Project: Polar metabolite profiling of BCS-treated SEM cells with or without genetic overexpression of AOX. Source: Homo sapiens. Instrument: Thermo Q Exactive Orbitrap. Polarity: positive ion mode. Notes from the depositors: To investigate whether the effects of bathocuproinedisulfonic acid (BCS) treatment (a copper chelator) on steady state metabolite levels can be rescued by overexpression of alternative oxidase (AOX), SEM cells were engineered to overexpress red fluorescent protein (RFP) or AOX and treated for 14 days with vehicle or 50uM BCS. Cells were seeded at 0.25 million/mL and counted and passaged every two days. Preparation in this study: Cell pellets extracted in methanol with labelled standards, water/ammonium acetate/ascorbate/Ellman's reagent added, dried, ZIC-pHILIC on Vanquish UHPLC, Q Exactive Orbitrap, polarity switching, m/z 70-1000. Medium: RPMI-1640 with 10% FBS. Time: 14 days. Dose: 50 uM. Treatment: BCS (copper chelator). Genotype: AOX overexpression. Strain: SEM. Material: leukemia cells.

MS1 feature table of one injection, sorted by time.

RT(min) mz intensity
6.00 294.115 6.0e4
6.00 152.128 5.9e4
6.00 388.252 5.3e4
6.00 395.996 5.3e4
6.00 328.108 5.3e4
6.00 145.985 5.2e4
6.00 118.077 4.9e4
6.00 180.101 4.2e4
6.00 258.169 3.9e4
6.00 227.211 3.9e4
6.02 231.097 5.7e5
6.02 192.050 4.7e5
6.02 296.130 2.9e5
6.02 172.116 1.9e5
6.02 119.083 1.6e5
6.02 138.122 1.5e5
6.02 460.202 1.3e5
6.02 532.438 1.2e5
6.02 173.128 1.0e5
6.02 664.453 1.0e5
6.02 214.180 8.9e4
6.02 310.110 8.6e4
6.02 247.042 6.8e4
6.02 304.149 6.7e4
6.02 358.366 6.7e4
6.02 198.185 6.2e4
6.02 154.086 6.1e4
6.02 203.062 5.7e4
6.02 123.040 5.3e4
6.02 207.123 5.2e4
6.02 123.099 5.2e4
6.02 116.107 4.9e4
6.02 211.096 4.9e4
6.02 344.226 4.7e4
6.02 101.071 4.5e4
6.02 343.293 4.4e4
6.02 153.066 4.2e4
6.02 252.188 3.9e4
6.02 432.277 3.9e4
6.02 531.406 3.9e4
